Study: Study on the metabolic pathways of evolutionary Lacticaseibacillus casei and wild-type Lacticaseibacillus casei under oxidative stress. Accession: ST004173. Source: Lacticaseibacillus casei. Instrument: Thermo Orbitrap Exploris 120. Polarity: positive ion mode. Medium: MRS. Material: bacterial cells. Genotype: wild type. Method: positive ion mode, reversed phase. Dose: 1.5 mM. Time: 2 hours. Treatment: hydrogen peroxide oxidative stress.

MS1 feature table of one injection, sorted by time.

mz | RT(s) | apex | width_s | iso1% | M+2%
372.2240 | 39 | 4.2e6 | 2 | - | -
186.6156 | 39 | 3.9e6 | 2 | - | -
221.1131 | 39 | 3.8e6 | 2 | - | -
282.0869 | 39 | 3.5e6 | 3 | - | -
527.1584 | 39 | 3.0e6 | 4 | 38 | -
271.1511 | 39 | 2.5e6 | 2 | - | -
163.0601 | 39 | 2.2e6 | 3 | - | -
174.1180 | 39 | 2.0e6 | 1 | - | -
85.0284 | 39 | 5.3e6 | 4 | - | -
145.0495 | 39 | 5.2e6 | 4 | - | -
187.0713 | 39 | 4.9e6 | 2 | - | -
441.1004 | 39 | 4.5e6 | 3 | 16 | -
476.1611 | 39 | 4.1e6 | 3 | - | -
353.1668 | 39 | 3.5e6 | 2 | - | -
547.1980 | 39 | 3.5e6 | 2 | 25 | -
462.1816 | 39 | 3.2e6 | 3 | 19 | -
127.0390 | 39 | 3.0e6 | 4 | - | -
294.6405 | 39 | 2.4e6 | 2 | - | -
527.9128 | 39 | 2.2e6 | 3 | - | -
184.0639 | 39 | 2.0e6 | 2 | - | -
303.2028 | 39 | 1.9e6 | 2 | - | -
423.0898 | 39 | 1.9e6 | 2 | - | -
489.1928 | 39 | 6.9e6 | 2 | 18 | -
138.0550 | 39 | 5.3e6 | 2 | - | -
367.1350 | 39 | 5.3e6 | 2 | 16 | -
336.1402 | 39 | 5.0e6 | 3 | - | -
225.0158 | 39 | 4.9e6 | 3 | - | -
279.0475 | 39 | 4.8e6 | 3 | - | -
259.1707 | 39 | 3.3e6 | 2 | - | -
97.0284 | 39 | 2.5e6 | 4 | - | -
193.6110 | 39 | 2.3e6 | 3 | - | -
236.1127 | 39 | 2.3e6 | 3 | - | -
312.1289 | 39 | 2.3e6 | 2 | - | -
219.0474 | 39 | 1.1e7 | 4 | 8 | -
292.1139 | 39 | 7.5e6 | 3 | 13 | -
208.6162 | 39 | 7.1e6 | 2 | 25 | -
136.0427 | 39 | 6.3e6 | 2 | - | -
134.0812 | 39 | 4.6e6 | 3 | - | -
524.1643 | 39 | 3.8e6 | 2 | - | -
416.2254 | 39 | 3.3e6 | 2 | 22 | -
144.0655 | 39 | 2.8e6 | 5 | - | -
146.1176 | 39 | 2.7e6 | 2 | - | -
448.1666 | 39 | 2.4e6 | 5 | - | -
140.0107 | 39 | 2.2e6 | 3 | - | -
381.0794 | 40 | 1.4e7 | 3 | 15 | 7
306.0486 | 40 | 9.0e6 | 2 | - | -
309.1294 | 40 | 5.6e6 | 5 | - | -
191.1026 | 40 | 5.1e6 | 3 | - | -
218.1247 | 40 | 3.5e6 | 1 | - | -
360.1501 | 40 | 3.5e6 | 3 | - | -
377.1305 | 40 | 3.4e6 | 3 | - | -
458.1869 | 40 | 2.7e6 | 2 | - | -
235.0214 | 40 | 2.4e6 | 3 | - | -
204.0301 | 40 | 2.2e6 | 2 | - | -
207.6210 | 40 | 2.0e6 | 2 | - | -
249.1081 | 40 | 8.3e6 | 3 | 12 | -
356.0758 | 40 | 3.8e6 | 4 | - | -
332.1563 | 40 | 3.4e6 | 2 | - | -
329.1569 | 40 | 1.1e7 | 2 | 19 | -
134.1176 | 40 | 8.0e6 | 2 | - | -
344.1010 | 40 | 7.9e6 | 2 | 14 | -
233.0632 | 40 | 6.2e6 | 3 | - | -
231.0976 | 40 | 4.2e6 | 4 | - | -
380.6773 | 40 | 3.4e6 | 1 | 31 | -
234.1080 | 40 | 3.2e6 | 5 | - | -
198.0874 | 40 | 2.5e6 | 2 | - | -
319.1247 | 40 | 2.3e6 | 4 | - | -
249.0376 | 40 | 2.0e6 | 2 | - | -
429.9354 | 40 | 2.0e6 | 3 | - | -
185.0977 | 40 | 1.9e6 | 2 | - | -
206.1519 | 40 | 1.9e6 | 3 | - | -
255.1452 | 40 | 6.6e6 | 2 | - | -
277.1031 | 40 | 4.4e6 | 2 | - | -
285.1670 | 40 | 2.6e6 | 2 | - | -
291.9069 | 40 | 2.0e6 | 2 | - | -
263.1061 | 41 | 6.7e6 | 2 | - | -
263.0874 | 41 | 4.6e6 | 3 | - | -
131.1179 | 41 | 3.3e6 | 2 | - | -
74.0965 | 41 | 2.9e6 | 1 | - | -
145.0608 | 41 | 2.9e6 | 2 | - | -
339.1275 | 41 | 2.7e6 | 1 | - | -
126.0662 | 41 | 2.3e6 | 2 | - | -
219.1087 | 41 | 2.2e6 | 1 | - | -
349.1355 | 41 | 2.1e6 | 4 | - | -
155.5917 | 41 | 1.9e6 | 1 | - | -
100.0757 | 41 | 1.3e7 | 8 | - | -
147.1129 | 41 | 1.1e7 | 8 | - | -
319.1614 | 41 | 1.0e7 | 2 | 15 | -
260.1969 | 41 | 9.8e6 | 3 | 15 | -
272.1354 | 41 | 8.1e6 | 2 | - | -
232.1293 | 41 | 5.3e6 | 2 | - | -
156.0768 | 41 | 4.9e6 | 7 | - | -
101.0597 | 41 | 3.9e6 | 1 | - | -
146.0813 | 41 | 3.3e6 | 3 | - | -
298.1013 | 41 | 3.0e6 | 1 | - | -
204.0867 | 41 | 2.5e6 | 4 | - | -
239.6201 | 41 | 2.5e6 | 2 | - | -
325.0435 | 41 | 2.0e6 | 1 | - | -
400.2305 | 41 | 1.2e7 | 1 | - | -
130.6021 | 41 | 1.1e7 | 2 | - | -
275.1350 | 41 | 1.1e7 | 2 | 14 | -
375.1511 | 41 | 1.1e7 | 1 | - | -
269.1609 | 41 | 1.1e7 | 2 | 12 | -
112.0506 | 41 | 1.1e7 | 1 | - | -
135.0841 | 41 | 9.5e6 | 2 | - | -
100.5915 | 41 | 9.1e6 | 2 | - | -
318.1300 | 41 | 8.1e6 | 1 | - | -
212.1046 | 41 | 7.4e6 | 1 | - | -
209.0922 | 41 | 5.8e6 | 1 | - | -
272.1717 | 41 | 5.8e6 | 2 | 21 | -
408.2343 | 41 | 5.8e6 | 2 | - | -
306.1296 | 41 | 5.5e6 | 2 | - | -
498.2310 | 41 | 5.3e6 | 1 | 63 | -
329.1933 | 41 | 5.2e6 | 2 | - | -
373.9249 | 41 | 4.0e6 | 1 | - | -
278.1347 | 41 | 3.8e6 | 2 | - | -
254.0870 | 41 | 3.2e6 | 2 | - | -
216.0978 | 41 | 2.8e6 | 2 | - | -
366.6671 | 41 | 2.6e6 | 2 | - | -
320.1091 | 41 | 2.5e6 | 3 | - | -
339.1399 | 41 | 2.0e6 | 6 | - | -
420.1968 | 41 | 1.9e6 | 1 | - | -
242.1500 | 42 | 1.4e7 | 2 | - | -
436.7149 | 42 | 1.3e7 | 2 | 41 | -
262.1035 | 42 | 1.1e7 | 2 | - | -
416.1961 | 42 | 1.0e7 | 2 | 58 | -
238.6179 | 42 | 8.6e6 | 1 | 20 | -
128.0707 | 42 | 8.1e6 | 2 | - | -
248.1242 | 42 | 6.7e6 | 3 | - | -
310.1547 | 42 | 5.4e6 | 1 | 47 | -
464.7286 | 42 | 5.2e6 | 2 | - | -
333.1406 | 42 | 5.0e6 | 2 | - | -
144.1020 | 42 | 4.8e6 | 2 | - | -
374.1764 | 42 | 4.6e6 | 1 | - | -
187.6236 | 42 | 3.9e6 | 3 | - | -
305.1457 | 42 | 3.7e6 | 2 | - | -
178.1074 | 42 | 3.7e6 | 1 | - | -
143.0816 | 42 | 3.7e6 | 1 | - | -
476.2291 | 42 | 3.4e6 | 1 | - | -
364.1351 | 42 | 2.6e6 | 2 | - | -
166.1081 | 42 | 2.3e6 | 1 | - | -
361.2080 | 42 | 2.3e6 | 3 | - | -
167.0928 | 42 | 2.2e6 | 1 | - | -
221.6240 | 42 | 2.1e6 | 1 | - | -
438.1721 | 42 | 2.0e6 | 2 | - | -
388.6617 | 42 | 2.0e6 | 1 | - | -
274.1874 | 42 | 1.4e7 | 2 | - | -
272.6398 | 42 | 1.3e7 | 2 | 20 | -
373.1716 | 42 | 1.0e7 | 2 | - | -
195.1235 | 42 | 9.2e6 | 2 | - | -
144.6052 | 42 | 8.4e6 | 2 | - | -
462.1835 | 42 | 7.2e6 | 2 | - | -
363.1512 | 42 | 7.1e6 | 2 | - | -
331.1614 | 42 | 6.9e6 | 2 | 24 | -
174.1181 | 42 | 6.7e6 | 2 | - | -
306.1666 | 42 | 6.6e6 | 2 | - | -
216.6263 | 42 | 6.1e6 | 2 | - | -
188.1156 | 42 | 6.1e6 | 2 | - | -
102.0914 | 42 | 5.6e6 | 2 | - | -
205.1183 | 42 | 5.6e6 | 2 | - | -
167.1103 | 42 | 5.5e6 | 1 | - | -
260.1241 | 42 | 5.1e6 | 3 | - | -
352.6643 | 42 | 5.0e6 | 2 | - | -
391.1463 | 42 | 5.0e6 | 2 | - | -
86.0965 | 42 | 4.8e6 | 2 | - | -
328.1738 | 42 | 4.6e6 | 2 | - | -
263.6527 | 42 | 4.4e6 | 1 | - | -
202.6231 | 42 | 4.1e6 | 2 | - | -
111.0553 | 42 | 4.0e6 | 2 | - | -
310.1767 | 42 | 3.9e6 | 4 | - | -
347.1561 | 42 | 3.7e6 | 3 | - | -
224.1281 | 42 | 3.7e6 | 3 | - | -
331.2089 | 42 | 3.6e6 | 2 | - | -
274.1397 | 42 | 3.6e6 | 2 | - | -
223.6340 | 42 | 3.5e6 | 2 | - | -
432.1725 | 42 | 3.4e6 | 2 | - | -
495.2160 | 42 | 3.3e6 | 1 | - | -
271.6501 | 42 | 3.1e6 | 1 | - | -
374.2400 | 42 | 3.0e6 | 2 | - | -
552.7514 | 42 | 2.9e6 | 2 | - | -
334.1249 | 42 | 2.8e6 | 2 | - | -
194.6313 | 42 | 2.8e6 | 2 | - | -
181.1260 | 42 | 2.8e6 | 1 | - | -
194.6188 | 42 | 2.8e6 | 2 | - | -
410.1827 | 42 | 2.6e6 | 2 | - | -
293.6514 | 42 | 2.4e6 | 1 | - | -
114.5947 | 42 | 2.3e6 | 2 | - | -
553.0011 | 42 | 2.2e6 | 2 | - | -
229.1296 | 42 | 2.1e6 | 2 | - | -
201.6266 | 42 | 2.0e6 | 2 | - | -
377.1670 | 42 | 2.0e6 | 2 | - | -
538.2183 | 42 | 2.0e6 | 2 | - | -
304.1612 | 42 | 2.0e6 | 2 | - | -
222.6136 | 42 | 1.9e6 | 2 | - | -
384.2063 | 42 | 1.3e7 | 2 | 46 | -
243.1580 | 42 | 1.3e7 | 2 | 22 | -
214.6345 | 42 | 1.3e7 | 2 | 23 | -
152.0568 | 42 | 1.3e7 | 2 | - | -
388.1828 | 42 | 1.2e7 | 2 | 17 | -
217.1293 | 42 | 1.2e7 | 2 | - | -
341.6853 | 42 | 1.2e7 | 2 | 36 | -
574.2468 | 42 | 1.0e7 | 2 | 29 | -
427.7094 | 42 | 1.0e7 | 2 | 45 | -
249.1451 | 42 | 1.0e7 | 2 | 19 | -
288.2031 | 42 | 9.5e6 | 2 | 11 | -
430.1931 | 42 | 8.8e6 | 2 | 25 | -
162.0762 | 42 | 8.3e6 | 3 | - | -
233.1132 | 42 | 8.3e6 | 2 | - | -
317.2185 | 42 | 7.9e6 | 2 | - | -
262.1396 | 42 | 7.6e6 | 2 | - | -
129.1023 | 42 | 7.2e6 | 2 | - | -
203.1027 | 42 | 7.1e6 | 2 | - | -
446.1883 | 42 | 6.8e6 | 2 | 21 | -
333.2134 | 42 | 6.6e6 | 1 | - | -
361.1719 | 42 | 6.4e6 | 2 | - | -
290.1348 | 42 | 6.4e6 | 2 | - | -
159.1129 | 42 | 6.2e6 | 2 | - | -
219.1340 | 42 | 6.2e6 | 2 | - | -
84.0808 | 42 | 6.2e6 | 3 | - | -
445.2041 | 42 | 5.9e6 | 2 | - | -
251.1139 | 42 | 5.8e6 | 2 | - | -
257.1424 | 42 | 5.8e6 | 1 | - | -
347.2291 | 42 | 5.4e6 | 2 | - | -
397.2202 | 42 | 5.2e6 | 1 | - | -
522.1868 | 42 | 5.2e6 | 2 | - | -
372.1881 | 42 | 5.2e6 | 3 | - | -
356.6907 | 42 | 5.1e6 | 2 | 47 | -
358.1716 | 42 | 4.9e6 | 2 | - | -
404.1777 | 42 | 4.9e6 | 2 | - | -
166.1207 | 42 | 4.8e6 | 1 | - | -
303.2028 | 42 | 4.8e6 | 2 | - | -
544.2729 | 42 | 4.8e6 | 2 | - | -
247.1402 | 42 | 4.8e6 | 2 | - | -
428.2617 | 42 | 4.7e6 | 2 | - | -
641.3367 | 42 | 4.7e6 | 2 | 30 | -
343.1729 | 42 | 4.6e6 | 1 | - | -
558.2521 | 42 | 4.5e6 | 2 | 73 | -
313.1748 | 42 | 4.2e6 | 2 | 46 | -
289.1511 | 42 | 4.0e6 | 2 | - | -
517.2249 | 42 | 4.0e6 | 2 | - | -
188.1212 | 42 | 3.9e6 | 2 | - | -
320.1455 | 42 | 3.8e6 | 2 | - | -
345.2246 | 42 | 3.7e6 | 2 | - | -
376.1827 | 42 | 3.7e6 | 2 | - | -
315.6554 | 42 | 3.6e6 | 2 | - | -
389.2392 | 42 | 3.5e6 | 2 | - | -
451.7116 | 42 | 3.4e6 | 2 | 56 | -
174.1126 | 42 | 3.4e6 | 2 | - | -
329.1818 | 42 | 3.4e6 | 2 | - | -
560.2311 | 42 | 3.3e6 | 2 | - | -
338.1832 | 42 | 3.3e6 | 1 | - | -
491.7571 | 42 | 3.3e6 | 2 | 51 | -
570.3003 | 42 | 3.2e6 | 2 | - | -
299.1717 | 42 | 3.1e6 | 2 | - | -
767.4056 | 42 | 3.1e6 | 2 | - | -
395.1674 | 42 | 3.1e6 | 2 | - | -
607.7739 | 42 | 3.1e6 | 2 | 68 | -
181.1080 | 42 | 2.9e6 | 2 | - | -
402.1987 | 42 | 2.9e6 | 4 | - | -
383.6960 | 42 | 2.9e6 | 2 | - | -
252.1449 | 42 | 2.8e6 | 2 | - | -
554.3050 | 42 | 2.7e6 | 2 | - | -
429.2093 | 42 | 2.7e6 | 2 | - | -
233.1033 | 42 | 2.7e6 | 2 | - | -
326.1823 | 42 | 2.7e6 | 2 | - | -
356.1929 | 42 | 2.7e6 | 2 | - | -
186.0874 | 42 | 2.6e6 | 2 | - | -
246.6153 | 42 | 2.6e6 | 2 | - | -
178.6000 | 42 | 2.5e6 | 2 | - | -
400.1952 | 42 | 2.5e6 | 2 | - | -
403.2301 | 42 | 2.4e6 | 2 | - | -
415.1930 | 42 | 2.4e6 | 2 | - | -
202.6289 | 42 | 2.4e6 | 2 | - | -
334.6777 | 42 | 2.4e6 | 2 | - | -
333.1772 | 42 | 2.3e6 | 3 | - | -
209.1264 | 42 | 2.2e6 | 2 | - | -
375.2360 | 42 | 2.2e6 | 2 | - | -
331.2342 | 42 | 2.2e6 | 2 | - | -
360.1877 | 42 | 2.2e6 | 2 | - | -
384.1885 | 42 | 2.1e6 | 2 | - | -
209.6365 | 42 | 2.1e6 | 1 | - | -
186.1237 | 42 | 2.0e6 | 3 | - | -
359.1932 | 42 | 2.0e6 | 2 | - | -
367.1703 | 42 | 2.0e6 | 2 | - | -
409.1872 | 42 | 2.0e6 | 2 | - | -
302.1348 | 42 | 2.0e6 | 2 | - | -
516.2420 | 42 | 2.0e6 | 1 | - | -
434.1882 | 42 | 2.0e6 | 4 | - | -
533.2191 | 42 | 1.9e6 | 2 | - | -
223.1420 | 42 | 1.9e6 | 2 | - | -
431.2612 | 42 | 1.9e6 | 1 | - | -
387.1862 | 42 | 1.9e6 | 1 | - | -
175.1079 | 42 | 1.3e7 | 4 | - | -
201.0870 | 42 | 1.1e7 | 2 | - | -
247.1289 | 42 | 9.5e6 | 2 | - | -
189.1234 | 42 | 9.3e6 | 2 | - | -
230.1863 | 42 | 7.9e6 | 2 | - | -
420.1727 | 42 | 6.9e6 | 2 | - | -
406.2066 | 42 | 6.2e6 | 2 | 44 | -
414.1976 | 42 | 6.2e6 | 3 | - | -
246.1450 | 42 | 5.8e6 | 3 | - | -
501.2301 | 42 | 5.3e6 | 2 | - | -
364.0655 | 42 | 4.9e6 | 3 | - | -
303.1666 | 42 | 4.6e6 | 2 | - | -
486.2309 | 42 | 4.5e6 | 2 | - | -
275.1715 | 42 | 4.5e6 | 2 | - | -
112.0870 | 42 | 3.9e6 | 2 | - | -
471.2927 | 42 | 3.9e6 | 2 | - | -
485.3083 | 42 | 3.5e6 | 2 | - | -
472.2028 | 42 | 3.4e6 | 2 | - | -
345.1771 | 42 | 3.2e6 | 3 | - | -
294.1186 | 42 | 3.1e6 | 2 | - | -
542.2571 | 42 | 3.1e6 | 2 | - | -
305.1347 | 42 | 3.0e6 | 2 | - | -
465.2309 | 42 | 2.7e6 | 2 | - | -
375.2228 | 42 | 2.7e6 | 2 | - | -
171.0765 | 42 | 2.6e6 | 3 | - | -
243.1458 | 42 | 2.5e6 | 3 | - | -
689.2729 | 42 | 2.5e6 | 2 | - | -
687.2950 | 42 | 2.3e6 | 2 | - | -
682.3637 | 42 | 2.2e6 | 1 | - | -
180.1363 | 42 | 2.2e6 | 2 | - | -
375.1882 | 42 | 2.2e6 | 2 | - | -
519.2051 | 42 | 2.1e6 | 2 | - | -
388.2555 | 42 | 2.0e6 | 2 | - | -
392.2038 | 42 | 1.9e6 | 2 | - | -
359.1563 | 42 | 1.9e6 | 3 | - | -
435.1722 | 42 | 1.9e6 | 2 | - | -
170.0812 | 43 | 9.2e6 | 2 | - | -
236.1499 | 43 | 5.6e6 | 3 | - | -
434.7173 | 43 | 3.9e6 | 2 | - | -
385.1950 | 43 | 3.4e6 | 2 | 58 | -
490.2139 | 43 | 3.4e6 | 2 | 40 | -
334.1610 | 43 | 3.2e6 | 2 | - | -
264.6607 | 43 | 3.1e6 | 3 | - | -
331.6624 | 43 | 2.6e6 | 2 | - | -
476.1988 | 43 | 2.2e6 | 2 | - | -
335.1450 | 43 | 1.9e6 | 2 | - | -
217.0819 | 43 | 1.9e6 | 3 | - | -
137.0459 | 43 | 3.7e6 | 7 | - | -
359.1711 | 43 | 2.2e6 | 2 | - | -
342.1763 | 43 | 2.2e6 | 2 | - | -
577.2466 | 43 | 1.9e6 | 2 | - | -
470.2360 | 44 | 3.8e6 | 4 | 55 | -
237.1344 | 44 | 2.9e6 | 3 | - | -
213.1234 | 44 | 8.1e6 | 2 | - | -
158.0924 | 44 | 7.5e6 | 2 | 7 | -
133.0608 | 44 | 5.3e6 | 4 | - | -
266.1234 | 45 | 1.0e7 | 4 | 10 | -
104.1070 | 45 | 1.0e7 | 4 | 5 | -
203.0526 | 45 | 9.7e6 | 4 | 7 | -
98.5120 | 45 | 3.1e6 | 3 | - | -
304.1505 | 45 | 3.1e6 | 3 | - | -
422.2500 | 45 | 2.2e6 | 2 | - | -
414.0457 | 45 | 2.1e6 | 3 | - | -
120.0655 | 45 | 1.2e7 | 5 | 6 | -
226.1550 | 45 | 9.1e6 | 3 | 11 | -
134.0448 | 45 | 7.4e6 | 5 | - | -
166.0533 | 45 | 6.9e6 | 4 | - | -
315.1663 | 45 | 6.1e6 | 4 | 16 | -
252.1079 | 45 | 3.8e6 | 4 | - | -
365.1055 | 45 | 3.1e6 | 4 | 16 | -
194.1175 | 45 | 2.5e6 | 3 | - | -
332.9674 | 45 | 2.2e6 | 3 | - | -
342.1395 | 45 | 4.8e6 | 5 | 13 | -
182.0482 | 46 | 6.1e6 | 5 | - | -
310.1134 | 46 | 3.5e6 | 5 | 13 | -
261.0370 | 46 | 2.2e6 | 6 | - | -
426.0089 | 47 | 2.5e6 | 8 | - | -
427.0169 | 47 | 2.0e6 | 6 | - | -
230.9902 | 47 | 8.5e6 | 5 | 6 | -
260.1605 | 47 | 3.0e6 | 4 | 14 | -
100.0757 | 47 | 1.4e7 | 4 | - | -
344.1341 | 47 | 4.5e6 | 7 | 20 | -
124.0394 | 48 | 8.3e6 | 5 | 7 | -
437.9728 | 48 | 2.8e6 | 5 | 45 | -
321.1724 | 48 | 2.3e6 | 5 | - | -
242.9825 | 49 | 5.6e6 | 6 | 9 | -
325.0433 | 49 | 3.6e6 | 3 | 12 | -
287.9802 | 50 | 5.0e6 | 6 | - | -
246.1449 | 51 | 3.1e6 | 6 | 11 | -
335.9776 | 51 | 1.9e6 | 3 | - | -
130.0499 | 51 | 7.0e6 | 1 | - | -
110.0201 | 52 | 4.1e6 | 10 | - | -
233.9822 | 52 | 2.5e6 | 6 | - | -
81.5206 | 52 | 2.3e6 | 13 | - | -
172.9770 | 54 | 2.8e6 | 9 | - | -
317.1457 | 54 | 2.2e6 | 3 | 20 | -
98.5121 | 54 | 6.7e6 | 8 | - | -
113.9637 | 55 | 1.9e6 | 7 | - | -
158.9614 | 55 | 4.0e6 | 4 | - | -
111.0203 | 55 | 2.5e6 | 10 | - | -
99.5122 | 55 | 2.2e6 | 7 | - | -
208.6162 | 55 | 2.2e6 | 2 | 23 | -
141.9586 | 55 | 4.6e6 | 7 | - | -
182.9852 | 55 | 4.6e6 | 7 | - | -
186.9563 | 55 | 2.1e6 | 4 | - | -
127.0390 | 55 | 1.9e6 | 24 | - | -
112.0506 | 55 | 3.2e6 | 2 | - | -
136.0618 | 56 | 1.2e7 | 1 | - | -
